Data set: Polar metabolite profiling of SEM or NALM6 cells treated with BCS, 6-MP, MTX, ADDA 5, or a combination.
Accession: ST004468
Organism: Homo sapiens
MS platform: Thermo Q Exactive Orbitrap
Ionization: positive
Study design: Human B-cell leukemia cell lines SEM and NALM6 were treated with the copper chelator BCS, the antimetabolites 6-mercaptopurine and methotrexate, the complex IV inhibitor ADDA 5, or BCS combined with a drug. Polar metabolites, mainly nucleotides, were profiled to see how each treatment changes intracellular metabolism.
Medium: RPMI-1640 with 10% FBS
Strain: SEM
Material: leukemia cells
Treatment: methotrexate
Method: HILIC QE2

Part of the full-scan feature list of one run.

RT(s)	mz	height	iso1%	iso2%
854	155.127	2.7e6	-	-
854	137.104	1.9e6	-	-
860	101.071	7.4e6	-	-
868	175.119	8.3e6	-	-
886	175.119	5.7e7	7	-
886	118.086	2.4e6	-	-
888	185.127	2.1e7	-	-
888	101.071	8.5e6	-	-
1016	176.103	3.2e6	6	-
1061	118.086	2.2e6	-	-
1073	165.087	3.0e7	6	1
1112	171.149	2.6e6	-	-
1119	128.948	2.5e6	-	-
1122	130.958	2.6e6	-	-
1126	168.946	3.7e7	1	1
1126	318.900	1.2e7	-	-
1126	402.882	1.1e7	5	-
1126	296.918	5.9e6	-	-
1126	822.793	2.7e6	-	-
1126	358.892	2.0e6	-	-
1128	314.902	7.0e6	3	-
1128	592.829	6.5e6	9	-
1128	128.948	3.6e6	-	-
1128	252.928	3.5e6	-	-
1128	738.811	3.2e6	-	-
1128	906.775	3.1e6	15	-
1128	782.774	2.8e6	-	-
1129	274.910	1.4e8	3	-
1129	234.918	1.4e8	-	-
1129	340.881	9.5e7	4	2
1129	552.811	2.1e7	6	3
1129	658.774	9.1e6	-	-
1129	592.803	8.7e6	9	12
1129	208.938	7.5e6	-	-
1129	636.792	6.6e6	9	5
1129	614.810	6.3e6	-	-
1129	698.791	4.5e6	12	6
1129	764.736	3.2e6	10	-
1129	698.765	3.0e6	9	12
1129	720.774	3.0e6	10	-
